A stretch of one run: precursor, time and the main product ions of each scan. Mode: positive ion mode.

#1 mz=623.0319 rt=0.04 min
MZ = [623.032, 540.005, 477.989, 558.015, 393.969, 475.992, 455.987, 415.974, 413.976, 331.954];
height = [1.00, 0.92, 0.39, 0.35, 0.21, 0.21, 0.20, 0.17, 0.14, 0.13];

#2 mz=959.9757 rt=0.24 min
MZ = [226.953, 280.091, 430.918, 242.923, 158.964, 362.928, 296.066, 498.897, 221.021, 174.940];
height = [1.00, 0.60, 0.51, 0.48, 0.33, 0.24, 0.22, 0.21, 0.17, 0.16];

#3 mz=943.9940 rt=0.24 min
MZ = [226.953, 280.090, 430.915, 221.023, 242.929, 158.966, 362.922, 498.893, 566.882, 104.109];
height = [1.00, 0.92, 0.46, 0.32, 0.31, 0.21, 0.20, 0.16, 0.14, 0.14];

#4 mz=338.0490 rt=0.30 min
MZ = [221.019, 280.091, 104.112, 222.023, 281.094];
height = [1.00, 0.19, 0.14, 0.09, 0.02];

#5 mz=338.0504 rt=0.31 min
MZ = [221.019, 280.091, 104.109, 222.024, 281.095, 198.969, 158.905, 146.988, 169.997, 184.975];
height = [1.00, 0.22, 0.15, 0.05, 0.03, 0.03, 0.03, 0.02, 0.02, 0.02];

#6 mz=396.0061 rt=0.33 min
MZ = [221.016, 280.094, 104.111, 184.981, 222.028, 180.905, 164.907, 277.914, 212.006, 199.995];
height = [1.00, 0.33, 0.29, 0.08, 0.07, 0.06, 0.06, 0.04, 0.04, 0.04];

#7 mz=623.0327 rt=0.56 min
MZ = [540.006, 623.032, 477.990, 558.015, 393.970, 455.983, 475.992, 415.974, 331.951, 413.977];
height = [1.00, 0.83, 0.43, 0.34, 0.23, 0.22, 0.21, 0.17, 0.17, 0.14];

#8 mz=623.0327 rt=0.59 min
MZ = [623.032, 540.007, 477.989, 558.017, 393.971, 475.994, 455.985, 413.973, 415.968, 331.955];
height = [1.00, 0.96, 0.44, 0.34, 0.26, 0.23, 0.21, 0.15, 0.15, 0.15];

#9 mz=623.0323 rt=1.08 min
MZ = [540.006, 623.031, 477.990, 558.015, 475.992, 393.970, 455.988, 413.975, 415.972, 541.006];
height = [1.00, 0.91, 0.38, 0.35, 0.26, 0.25, 0.20, 0.17, 0.17, 0.11];

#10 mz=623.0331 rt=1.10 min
MZ = [623.032, 540.006, 477.988, 558.017, 475.995, 393.972, 455.985, 415.974, 413.978, 331.953];
height = [1.00, 0.99, 0.46, 0.37, 0.24, 0.23, 0.21, 0.16, 0.15, 0.13];

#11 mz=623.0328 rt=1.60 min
MZ = [540.007, 623.029, 477.987, 558.016, 475.994, 393.970, 455.987, 413.976, 541.009, 415.970];
height = [1.00, 0.88, 0.42, 0.33, 0.22, 0.22, 0.22, 0.18, 0.16, 0.14];

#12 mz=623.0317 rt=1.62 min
MZ = [540.007, 623.032, 477.988, 558.019, 475.992, 393.969, 455.987, 415.971, 413.978, 331.952];
height = [1.00, 0.90, 0.41, 0.34, 0.24, 0.24, 0.21, 0.16, 0.15, 0.14];

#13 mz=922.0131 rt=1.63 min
MZ = [922.016, 789.982, 622.014];
height = [1.00, 0.04, 0.01];

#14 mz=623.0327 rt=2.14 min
MZ = [540.005, 623.032, 477.989, 558.016, 475.995, 393.970, 455.987, 413.978, 415.972, 331.955];
height = [1.00, 0.97, 0.41, 0.28, 0.26, 0.24, 0.21, 0.15, 0.15, 0.13];

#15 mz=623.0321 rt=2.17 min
MZ = [540.007, 623.033, 477.990, 558.015, 393.969, 455.985, 475.996, 413.976, 415.972, 541.010];
height = [1.00, 0.97, 0.38, 0.35, 0.22, 0.22, 0.21, 0.16, 0.13, 0.11];

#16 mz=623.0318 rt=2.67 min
MZ = [540.005, 623.031, 477.987, 558.019, 393.969, 475.993, 455.987, 415.971, 413.976, 331.953];
height = [1.00, 0.99, 0.41, 0.37, 0.22, 0.22, 0.19, 0.15, 0.14, 0.14];

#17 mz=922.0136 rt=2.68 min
MZ = [922.015, 301.072, 302.074, 301.019, 303.076, 226.037, 677.972, 279.084, 789.979, 444.524];
height = [1.00, 0.58, 0.07, 0.06, 0.03, 0.02, 0.02, 0.02, 0.02, 0.02];

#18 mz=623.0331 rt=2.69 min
MZ = [623.032, 540.007, 477.989, 558.019, 475.995, 393.970, 455.990, 413.976, 331.952, 541.008];
height = [1.00, 0.97, 0.38, 0.34, 0.23, 0.21, 0.19, 0.17, 0.13, 0.12];

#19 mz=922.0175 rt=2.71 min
MZ = [922.020, 301.075, 302.081, 301.021, 226.019, 789.957, 551.894, 677.956, 565.968, 351.982];
height = [1.00, 0.20, 0.06, 0.04, 0.02, 0.02, 0.02, 0.02, 0.02, 0.02];

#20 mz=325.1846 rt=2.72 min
MZ = [194.115, 132.078, 182.095, 166.124, 191.083, 195.121, 138.132, 152.110, 183.085, 124.119];
height = [1.00, 0.53, 0.51, 0.27, 0.16, 0.15, 0.09, 0.09, 0.08, 0.06];

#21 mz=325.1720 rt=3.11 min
MZ = [164.070, 136.080, 165.072, 152.056, 230.044, 137.076, 203.068, 200.107, 195.121, 183.084];
height = [1.00, 0.52, 0.15, 0.08, 0.08, 0.08, 0.07, 0.07, 0.07, 0.06];

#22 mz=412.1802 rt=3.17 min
MZ = [234.135, 280.139, 235.143, 235.127, 164.060, 241.110, 184.072, 331.204, 341.182, 224.087];
height = [1.00, 0.37, 0.11, 0.08, 0.08, 0.06, 0.06, 0.06, 0.05, 0.05];

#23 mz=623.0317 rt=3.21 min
MZ = [540.005, 623.032, 477.989, 558.014, 475.994, 455.987, 393.970, 413.975, 415.974, 541.009];
height = [1.00, 0.97, 0.35, 0.33, 0.22, 0.20, 0.20, 0.16, 0.13, 0.12];

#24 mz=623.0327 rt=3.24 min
MZ = [540.005, 623.032, 477.988, 558.015, 475.994, 393.971, 455.984, 415.973, 541.008, 413.976];
height = [1.00, 0.93, 0.38, 0.29, 0.25, 0.23, 0.23, 0.15, 0.13, 0.13];

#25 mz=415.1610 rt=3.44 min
MZ = [263.080, 245.070, 227.060, 264.085, 281.097, 263.035, 189.045, 209.051, 246.072, 286.094];
height = [1.00, 0.86, 0.26, 0.13, 0.10, 0.09, 0.08, 0.06, 0.05, 0.04];

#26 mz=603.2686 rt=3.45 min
MZ = [263.080, 415.161, 245.068, 416.168, 264.084, 227.062, 281.090, 246.070, 286.099, 433.172];
height = [1.00, 0.78, 0.27, 0.13, 0.10, 0.08, 0.08, 0.03, 0.03, 0.03];

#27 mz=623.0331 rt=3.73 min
MZ = [540.004, 623.032, 477.987, 558.018, 475.991, 455.988, 393.969, 413.979, 415.972, 331.954];
height = [1.00, 0.94, 0.43, 0.35, 0.26, 0.26, 0.24, 0.17, 0.16, 0.14];

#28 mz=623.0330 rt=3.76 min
MZ = [540.007, 623.032, 477.989, 558.018, 393.971, 455.989, 475.995, 413.975, 415.970, 331.953];
height = [1.00, 0.95, 0.40, 0.31, 0.25, 0.24, 0.22, 0.14, 0.13, 0.13];

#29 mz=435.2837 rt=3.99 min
MZ = [123.058, 124.042, 125.098, 153.093, 106.032, 159.071, 126.025, 227.086, 432.330, 131.092];
height = [1.00, 0.56, 0.12, 0.10, 0.08, 0.07, 0.07, 0.06, 0.06, 0.06];

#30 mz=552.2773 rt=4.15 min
MZ = [402.239, 293.213, 384.225, 403.239, 177.132, 210.153, 293.153, 294.219, 385.224, 151.115];
height = [1.00, 0.38, 0.32, 0.23, 0.22, 0.11, 0.08, 0.08, 0.08, 0.08];

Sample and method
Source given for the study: animalia
Instrument: maXis
Preparation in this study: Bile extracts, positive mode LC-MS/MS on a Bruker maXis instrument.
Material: bile
Method: positive mode LC-MS/MS, maXis
Title: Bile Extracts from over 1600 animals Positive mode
